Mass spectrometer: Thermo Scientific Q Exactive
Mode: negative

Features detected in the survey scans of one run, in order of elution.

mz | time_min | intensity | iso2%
114.020 | 7.73 | 6.8e4 | -
133.064 | 7.74 | 2.1e5 | -
140.963 | 7.77 | 3.2e5 | -
123.858 | 7.77 | 7.3e4 | -
125.855 | 7.77 | 5.7e4 | -
306.250 | 7.79 | 3.6e4 | -
236.015 | 7.80 | 3.5e4 | -
267.066 | 7.80 | 3.2e4 | -
123.946 | 7.81 | 7.5e4 | -
141.071 | 7.82 | 3.1e5 | -
140.964 | 7.84 | 3.0e5 | -
403.556 | 7.84 | 3.8e4 | -
217.108 | 7.87 | 4.2e4 | -
125.854 | 7.88 | 6.0e4 | -
140.963 | 7.89 | 3.1e5 | -
133.064 | 7.89 | 7.4e4 | -
142.051 | 7.89 | 5.3e4 | -
430.390 | 7.90 | 3.3e4 | -
123.858 | 7.91 | 7.8e4 | -
182.044 | 7.91 | 5.8e4 | -
181.135 | 7.91 | 4.5e4 | -
141.071 | 7.93 | 3.0e5 | -
112.041 | 7.93 | 1.0e5 | -
140.964 | 7.95 | 3.0e5 | -
140.964 | 8.07 | 3.1e5 | -
179.038 | 8.07 | 1.6e5 | -
125.946 | 8.09 | 5.4e4 | -
141.070 | 8.09 | 5.3e4 | -
83.050 | 8.09 | 4.4e4 | -
162.960 | 8.10 | 4.7e4 | -
228.932 | 8.10 | 3.3e4 | -
345.016 | 8.10 | 3.1e4 | -
141.071 | 8.11 | 2.5e5 | -
157.871 | 8.11 | 7.3e4 | -
270.943 | 8.11 | 4.9e4 | -
140.963 | 8.12 | 3.0e5 | -
143.991 | 8.12 | 1.6e5 | -
159.869 | 8.12 | 5.5e4 | -
263.013 | 8.12 | 4.6e4 | -
328.984 | 8.14 | 4.9e4 | -
310.935 | 8.14 | 3.3e4 | -
101.981 | 8.14 | 3.1e4 | -
141.071 | 8.15 | 3.2e5 | -
204.971 | 8.15 | 1.3e5 | -
123.947 | 8.15 | 8.2e4 | -
125.945 | 8.15 | 6.0e4 | -
217.108 | 8.15 | 3.9e4 | -
286.974 | 8.17 | 6.2e4 | -
140.963 | 8.18 | 3.2e5 | -
246.981 | 8.18 | 1.4e5 | -
157.872 | 8.18 | 1.3e5 | -
225.796 | 8.19 | 1.1e5 | -
175.036 | 8.19 | 3.1e4 | -
141.071 | 8.20 | 3.5e5 | -
123.947 | 8.20 | 8.9e4 | -
242.176 | 8.20 | 7.6e4 | -
83.049 | 8.21 | 5.4e4 | -
141.070 | 8.22 | 2.6e5 | -
212.835 | 8.23 | 2.2e5 | -
125.946 | 8.23 | 6.7e4 | -
156.999 | 8.23 | 6.7e4 | -
247.094 | 8.24 | 3.3e4 | -
214.833 | 8.26 | 1.8e5 | -
123.858 | 8.26 | 8.8e4 | -
83.001 | 8.26 | 5.8e4 | -
172.961 | 8.26 | 3.2e4 | -
277.129 | 8.27 | 8.8e4 | -
206.058 | 8.27 | 7.1e4 | -
216.830 | 8.27 | 6.4e4 | -
227.794 | 8.27 | 3.3e4 | -
155.066 | 8.27 | 3.3e4 | -
179.038 | 8.28 | 1.9e5 | -
413.124 | 8.28 | 7.9e4 | -
303.145 | 8.28 | 3.5e4 | -
140.964 | 8.29 | 3.5e5 | -
156.999 | 8.29 | 5.2e4 | -
223.799 | 8.31 | 2.3e5 | -
304.115 | 8.31 | 1.9e5 | -
270.003 | 8.31 | 1.5e5 | -
404.058 | 8.31 | 9.1e4 | -
217.108 | 8.31 | 5.0e4 | -
219.563 | 8.31 | 4.9e4 | -
275.114 | 8.31 | 3.3e4 | -
84.022 | 8.31 | 3.2e4 | -
140.963 | 8.32 | 3.3e5 | -
173.956 | 8.32 | 2.9e5 | -
215.838 | 8.32 | 2.8e5 | -
221.801 | 8.32 | 2.1e5 | -
84.028 | 8.33 | 1.3e5 | -
382.551 | 8.33 | 1.2e5 | -
245.103 | 8.33 | 6.8e4 | -
156.999 | 8.33 | 6.2e4 | -
83.049 | 8.33 | 5.8e4 | -
92.025 | 8.34 | 5.9e4 | -
236.879 | 8.35 | 6.5e4 | -
203.067 | 8.35 | 3.7e4 | -
226.802 | 8.36 | 1.0e5 | -
224.804 | 8.37 | 2.2e5 | -
96.929 | 8.37 | 1.1e5 | -
231.087 | 8.37 | 8.1e4 | -
228.799 | 8.37 | 3.4e4 | -
138.860 | 8.38 | 4.0e4 | -
83.050 | 8.38 | 3.1e4 | -
178.963 | 8.39 | 1.7e5 | -
118.942 | 8.39 | 7.8e4 | -
97.960 | 8.39 | 6.7e4 | -
233.103 | 8.39 | 6.4e4 | -
120.021 | 8.39 | 3.9e4 | -
98.956 | 8.40 | 3.5e5 | -
141.070 | 8.40 | 3.3e5 | -
98.964 | 8.40 | 5.9e4 | -
134.866 | 8.41 | 2.4e5 | -
216.909 | 8.41 | 1.1e5 | -
136.862 | 8.41 | 7.2e4 | -
194.928 | 8.41 | 5.8e4 | -
238.892 | 8.41 | 5.1e4 | -
159.887 | 8.41 | 3.5e4 | -
200.945 | 8.42 | 2.3e5 | -
136.863 | 8.42 | 2.2e5 | -
282.948 | 8.42 | 9.4e4 | -
260.873 | 8.42 | 7.7e4 | -
247.843 | 8.42 | 7.4e4 | -
182.922 | 8.42 | 6.6e4 | -
276.931 | 8.42 | 4.1e4 | -
178.815 | 8.42 | 3.5e4 | -
240.938 | 8.42 | 3.3e4 | -
238.877 | 8.44 | 6.1e4 | -
156.912 | 8.44 | 3.4e4 | -
105.955 | 8.45 | 1.2e5 | -
125.855 | 8.45 | 5.7e4 | -
189.052 | 8.45 | 5.2e4 | -
283.029 | 8.45 | 4.1e4 | -
83.001 | 8.45 | 4.0e4 | -
123.859 | 8.46 | 7.6e4 | -
149.945 | 8.47 | 3.6e5 | -
141.071 | 8.47 | 3.4e5 | -
123.946 | 8.47 | 8.9e4 | -
125.945 | 8.47 | 6.6e4 | -
271.999 | 8.47 | 5.9e4 | -
179.038 | 8.48 | 1.7e5 | -
180.924 | 8.48 | 1.7e5 | -
299.006 | 8.48 | 1.0e5 | -
110.985 | 8.48 | 9.1e4 | -
245.845 | 8.48 | 6.6e4 | -
179.919 | 8.49 | 3.4e4 | -
103.957 | 8.51 | 2.4e5 | -
151.026 | 8.51 | 6.8e4 | -
141.072 | 8.51 | 4.4e4 | -
314.946 | 8.54 | 4.6e4 | -
141.071 | 8.56 | 3.2e5 | -
140.964 | 8.57 | 2.5e5 | -
140.963 | 8.59 | 3.1e5 | -
123.858 | 8.59 | 6.9e4 | -
393.542 | 8.59 | 5.6e4 | -
125.855 | 8.59 | 5.4e4 | -
83.001 | 8.59 | 4.5e4 | -
346.056 | 8.60 | 3.6e5 | -
766.108 | 8.60 | 6.3e4 | -
383.548 | 8.60 | 3.8e4 | -
219.563 | 8.61 | 6.1e4 | -
440.133 | 8.61 | 4.1e4 | -
302.534 | 8.63 | 1.1e5 | -
628.056 | 8.63 | 5.8e4 | -
220.996 | 8.63 | 5.5e4 | -
171.006 | 8.65 | 2.8e5 | -
174.016 | 8.66 | 2.2e5 | -
684.084 | 8.70 | 3.7e4 | -
540.054 | 8.71 | 1.8e5 | -
217.072 | 8.71 | 5.5e4 | -
744.105 | 8.71 | 4.8e4 | -
123.858 | 8.73 | 5.0e4 | -
125.855 | 8.73 | 3.7e4 | -
203.056 | 8.75 | 7.3e4 | -
141.070 | 8.79 | 3.1e5 | -
140.963 | 8.82 | 3.0e5 | -
97.931 | 8.82 | 3.6e4 | -
219.007 | 8.82 | 3.3e4 | -
337.001 | 8.83 | 3.2e4 | -
83.001 | 8.86 | 4.5e4 | -
221.060 | 8.86 | 3.2e4 | -
174.992 | 8.87 | 2.7e5 | -
613.140 | 8.87 | 8.6e4 | -
256.996 | 8.87 | 4.6e4 | -
218.006 | 8.88 | 1.6e5 | -
323.029 | 8.88 | 7.4e4 | -
187.905 | 8.88 | 4.6e4 | -
240.871 | 8.89 | 4.0e4 | -
111.009 | 8.92 | 1.1e5 | -
587.030 | 8.94 | 4.3e4 | -
565.048 | 8.95 | 2.9e5 | 7
571.068 | 8.95 | 1.7e5 | -
305.023 | 8.95 | 7.3e4 | -
158.082 | 8.95 | 4.7e4 | -
77.015 | 8.95 | 3.3e4 | -
76.012 | 8.95 | 3.1e4 | -
144.916 | 8.96 | 6.1e4 | -
568.058 | 8.96 | 5.4e4 | -
100.926 | 8.99 | 7.3e4 | -
132.982 | 8.99 | 5.6e4 | -
165.019 | 9.00 | 2.3e5 | -
